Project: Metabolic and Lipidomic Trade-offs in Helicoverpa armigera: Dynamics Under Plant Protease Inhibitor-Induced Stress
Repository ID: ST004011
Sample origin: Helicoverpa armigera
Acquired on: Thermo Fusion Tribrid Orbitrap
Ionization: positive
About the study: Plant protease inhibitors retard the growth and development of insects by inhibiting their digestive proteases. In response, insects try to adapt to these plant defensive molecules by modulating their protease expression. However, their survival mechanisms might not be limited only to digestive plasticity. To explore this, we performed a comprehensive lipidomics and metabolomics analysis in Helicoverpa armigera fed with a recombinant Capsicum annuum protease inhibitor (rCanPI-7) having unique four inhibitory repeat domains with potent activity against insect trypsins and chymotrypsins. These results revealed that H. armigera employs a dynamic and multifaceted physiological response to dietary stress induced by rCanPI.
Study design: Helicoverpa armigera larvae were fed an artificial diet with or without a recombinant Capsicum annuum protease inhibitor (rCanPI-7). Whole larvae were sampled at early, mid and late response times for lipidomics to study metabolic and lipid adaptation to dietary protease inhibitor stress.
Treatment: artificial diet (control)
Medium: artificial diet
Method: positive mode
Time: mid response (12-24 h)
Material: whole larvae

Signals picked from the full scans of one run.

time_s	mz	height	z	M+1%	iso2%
593	791.5390	1.0e6	2	73	-
593	824.5872	8.7e5	1	40	15
593	1182.2714	5.3e5	2	92	-
593	1171.7796	5.3e5	2	76	-
593	1193.8063	3.3e5	-	-	-
593	764.5537	2.5e5	-	-	-
593	1140.7995	2.3e5	-	-	-
593	874.7795	1.2e5	-	-	-
593	734.5304	1.1e5	-	-	-
595	780.4950	1.2e6	-	-	-
595	835.5271	7.7e5	1	53	-
595	295.2253	6.4e5	-	-	-
595	1181.3102	5.3e5	2	133	-
595	860.4890	4.3e5	1	45	-
595	1192.3011	4.0e5	2	221	-
595	831.5688	2.0e5	-	-	-
595	939.5071	1.8e5	-	-	-
595	445.2852	1.4e5	-	-	-
595	887.5082	1.3e5	-	-	-
595	584.4702	1.2e5	-	-	-
595	279.1571	6.2e4	-	-	-
597	626.5318	6.4e5	1	52	-
597	614.5317	5.8e5	1	32	-
597	780.4829	4.6e5	-	-	-
597	750.5277	3.7e5	-	-	-
597	678.5018	3.6e5	1	41	-
597	293.2090	3.3e5	-	-	-
597	663.4498	2.9e5	-	-	-
597	760.5433	2.7e5	-	-	-
597	393.4063	2.0e5	-	-	-
597	489.3107	1.6e5	-	-	-
597	299.2559	1.3e5	-	-	-
598	407.2876	6.5e5	1	34	-
600	426.4276	7.9e5	1	26	-
600	776.5758	7.6e5	1	61	-
600	938.5038	2.3e5	-	-	-
600	680.4763	2.3e5	-	-	-
600	645.4923	1.9e5	-	-	-
600	662.4713	1.5e5	-	-	-
600	1006.4917	1.4e5	-	-	-
600	877.5583	5.7e4	-	-	-
602	538.5159	1.1e6	1	38	-
602	675.5045	7.2e5	1	40	-
602	531.4044	4.7e5	1	43	-
602	431.3827	3.1e5	-	-	-
602	589.4788	2.9e5	1	48	-
602	705.5497	2.7e5	1	52	-
602	727.5060	2.1e5	-	-	-
602	608.4615	1.5e5	-	-	-
602	261.2194	1.3e5	-	-	-
602	305.2665	1.3e5	-	-	-
602	850.4517	1.2e5	-	-	-
602	584.4849	7.5e4	-	-	-
602	525.4475	5.7e4	-	-	-
604	617.5111	4.0e5	1	46	-
604	391.2815	1.6e5	-	-	-
604	630.4898	8.9e4	-	-	-
604	547.4687	8.0e4	-	-	-
604	539.4636	7.5e4	-	-	-
604	564.4254	5.9e4	-	-	-
606	902.5698	5.6e5	1	53	21
606	528.4952	5.2e5	1	33	-
606	471.3800	2.8e5	1	33	-
606	516.4222	2.0e5	-	-	-
606	614.5679	9.3e4	-	-	-
606	907.5253	9.1e4	-	-	-
606	558.4546	7.2e4	-	-	-
606	628.4958	6.8e4	-	-	-
608	704.5180	1.1e6	1	37	-
608	747.5124	1.0e6	1	36	15
608	575.4994	1.0e6	1	44	-
608	726.5018	5.4e5	-	-	-
608	769.4949	4.6e5	1	53	-
608	739.5310	3.6e5	1	41	-
608	337.2712	2.5e5	-	-	-
608	791.4767	1.8e5	-	-	-
608	484.4692	1.7e5	-	-	-
608	710.4682	1.4e5	1	48	-
608	517.4579	1.2e5	-	-	-
608	709.5215	1.1e5	-	-	-
608	565.5345	1.1e5	-	-	-
608	496.4174	8.5e4	-	-	-
608	465.1390	7.7e4	-	-	-
608	577.3630	5.5e4	-	-	-
609	633.5049	8.7e5	1	50	28
609	799.5278	7.5e5	1	43	16
609	861.5432	6.4e5	1	59	19
609	624.5159	6.2e5	1	39	-
609	671.4605	6.2e5	1	45	-
609	713.5396	5.1e5	-	-	-
609	629.4711	5.0e5	1	43	-
609	883.5251	3.9e5	1	57	22
609	607.4893	3.6e5	1	38	-
609	760.5073	3.6e5	1	46	-
609	298.2435	1.9e5	-	-	-
609	534.4838	1.8e5	-	-	-
609	353.2661	1.6e5	-	-	-
609	958.7279	1.2e5	1	58	-
609	339.2869	1.1e5	-	-	-
609	516.4735	9.1e4	-	-	-
609	462.3581	7.6e4	-	-	-
609	537.4476	6.4e4	-	-	-
611	790.5539	7.7e5	1	51	-
611	696.5363	6.6e5	1	37	-
611	601.5147	4.1e5	1	38	-
611	623.5311	3.1e5	-	-	-
611	429.3697	2.6e5	-	-	-
611	623.4582	2.5e5	1	43	-
611	905.5064	1.3e5	-	-	-
611	1154.9518	1.0e5	-	-	-
611	567.4773	8.9e4	-	-	-
611	613.4188	8.4e4	-	-	-
611	521.4529	8.1e4	-	-	-
611	610.5371	7.9e4	-	-	-
611	640.5461	7.5e4	-	-	-
611	723.5366	7.0e4	-	-	-
611	788.6090	6.8e4	-	-	-
613	677.5279	2.0e5	-	-	-
613	759.5693	1.2e5	-	-	-
613	787.5540	1.0e5	-	-	-
613	587.4611	8.4e4	-	-	-
613	671.5607	8.2e4	-	-	-
615	790.5308	6.1e5	-	-	-
615	730.4953	3.7e5	1	47	-
615	624.5516	3.0e5	1	38	-
615	564.5314	2.6e5	-	-	-
615	736.5281	2.2e5	1	42	-
615	808.5049	1.9e5	1	59	-
615	577.4679	1.9e5	-	-	-
615	758.5286	1.5e5	1	42	-
615	406.3263	1.4e5	-	-	-
615	872.5584	1.2e5	-	-	-
615	617.4714	1.2e5	-	-	-
615	747.5963	1.1e5	-	-	-
615	706.5243	9.9e4	-	-	-
615	511.3245	9.3e4	-	-	-
615	591.4349	8.3e4	-	-	-
615	704.5638	6.4e4	-	-	-
615	341.3027	6.4e4	-	-	-
617	297.2403	8.2e5	-	-	-
617	820.5019	4.3e5	1	56	-
617	722.5081	2.6e5	-	-	-
617	866.5697	2.5e5	-	-	-
617	612.5156	2.2e5	-	-	-
617	699.5379	2.0e5	-	-	-
617	622.5366	1.4e5	-	-	-
617	828.5455	1.3e5	-	-	-
617	571.4296	9.4e4	-	-	-
617	509.4531	7.6e4	-	-	-
617	673.5759	7.2e4	-	-	-
619	647.5087	8.4e5	1	47	-
619	613.4763	8.4e5	1	55	-
619	573.4452	4.5e5	-	-	-
619	730.5720	3.4e5	1	38	-
619	617.4502	2.9e5	-	-	-
619	606.5050	2.9e5	1	51	-
619	786.5959	2.5e5	-	-	-
619	605.4711	2.3e5	-	-	-
619	582.5045	2.2e5	1	35	-
619	311.2558	2.1e5	-	-	-
619	530.4518	1.9e5	-	-	-
619	730.5834	1.3e5	-	-	-
619	628.5479	1.3e5	-	-	-
619	637.5361	1.2e5	-	-	-
619	795.5094	1.2e5	-	-	-
619	445.3644	1.0e5	-	-	-
619	1153.9480	9.9e4	-	-	-
619	533.3370	9.6e4	-	-	-
619	636.5521	7.1e4	-	-	-
621	573.4848	1.0e6	1	43	-
621	727.5715	6.7e5	-	-	-
621	490.4585	4.9e5	-	-	-
621	714.5427	4.4e5	-	-	-
621	600.5160	4.0e5	-	-	-
621	654.5632	2.5e5	-	-	-
621	758.4664	2.3e5	-	-	-
621	743.5640	2.2e5	-	-	-
621	681.4903	1.8e5	-	-	-
621	698.5525	1.3e5	-	-	-
621	269.2091	9.5e4	-	-	-
621	293.2454	7.7e4	-	-	-
623	653.5511	3.3e5	-	-	-
626	202.0777	1.1e6	-	-	-
626	677.5227	7.3e5	-	-	-
626	718.5374	6.4e5	-	-	-
626	746.5608	4.6e5	-	-	-
628	584.5603	1.2e6	1	60	-
628	782.4790	9.7e5	-	-	-
629	569.4956	7.6e5	-	-	-
633	782.6605	9.1e5	-	-	-
635	580.5019	4.1e5	-	-	-
638	571.5128	4.2e5	-	-	-
640	885.5459	5.6e5	-	-	-
640	553.4832	4.7e5	-	-	-
640	782.7098	3.7e5	-	-	-
641	635.5250	4.0e5	-	-	-
641	618.5169	3.9e5	-	-	-
643	603.5347	1.1e6	1	41	-
643	537.4881	9.1e5	1	47	-
643	782.6609	7.8e5	-	-	-
